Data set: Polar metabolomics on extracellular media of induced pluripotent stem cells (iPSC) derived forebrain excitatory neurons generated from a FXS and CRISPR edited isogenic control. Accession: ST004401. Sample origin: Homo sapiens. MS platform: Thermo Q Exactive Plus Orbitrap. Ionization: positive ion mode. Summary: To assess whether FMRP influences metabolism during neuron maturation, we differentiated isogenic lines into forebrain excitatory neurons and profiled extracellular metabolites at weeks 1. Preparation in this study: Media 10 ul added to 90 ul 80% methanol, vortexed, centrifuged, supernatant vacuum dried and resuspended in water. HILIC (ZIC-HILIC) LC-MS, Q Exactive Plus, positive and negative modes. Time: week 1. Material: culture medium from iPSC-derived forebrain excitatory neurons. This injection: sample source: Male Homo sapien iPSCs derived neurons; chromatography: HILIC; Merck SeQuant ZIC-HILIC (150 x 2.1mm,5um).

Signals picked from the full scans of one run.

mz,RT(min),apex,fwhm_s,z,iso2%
138.055,8.51,6.4e4,87,-,-
251.989,8.51,4.8e4,12,-,-
154.050,8.51,4.5e4,13,-,-
388.181,8.51,4.4e4,9,-,-
143.118,8.51,4.3e4,14,-,-
75.056,8.51,4.2e4,20,-,-
101.060,8.51,3.8e4,25,-,-
81.045,8.54,3.1e5,51,-,-
200.041,8.54,2.1e5,83,-,-
128.954,8.54,1.6e5,19,-,-
211.108,8.54,1.1e5,23,-,-
167.081,8.54,6.7e4,20,-,-
97.029,8.54,5.9e4,12,-,-
325.113,8.54,5.6e4,7,-,-
187.108,8.54,5.5e4,7,-,-
122.006,8.54,4.5e4,6,-,-
113.091,8.54,4.3e4,99,-,-
112.076,8.54,4.0e4,13,-,-
209.033,8.56,2.5e5,80,-,-
118.091,8.56,1.2e5,102,-,-
267.097,8.56,5.8e4,12,-,-
169.072,8.56,5.3e4,13,-,-
216.123,8.56,4.5e4,23,-,-
165.068,8.56,3.3e4,7,-,-
123.055,8.58,3.8e5,116,-,-
112.059,8.58,1.6e5,30,-,-
142.134,8.58,1.5e5,71,-,-
126.066,8.58,1.4e5,102,-,-
190.071,8.58,8.7e4,59,-,-
103.087,8.58,7.5e4,23,-,-
120.045,8.58,4.7e4,14,-,-
240.108,8.58,4.1e4,12,-,-
179.093,8.58,4.0e4,13,-,-
109.040,8.58,3.5e4,19,-,-
150.014,8.61,3.4e5,4,-,-
492.130,8.61,4.3e4,6,-,-
206.092,8.61,3.8e4,16,-,-
146.060,8.61,3.7e4,9,-,-
162.092,8.61,3.1e4,14,-,-
110.075,8.63,1.2e5,38,-,-
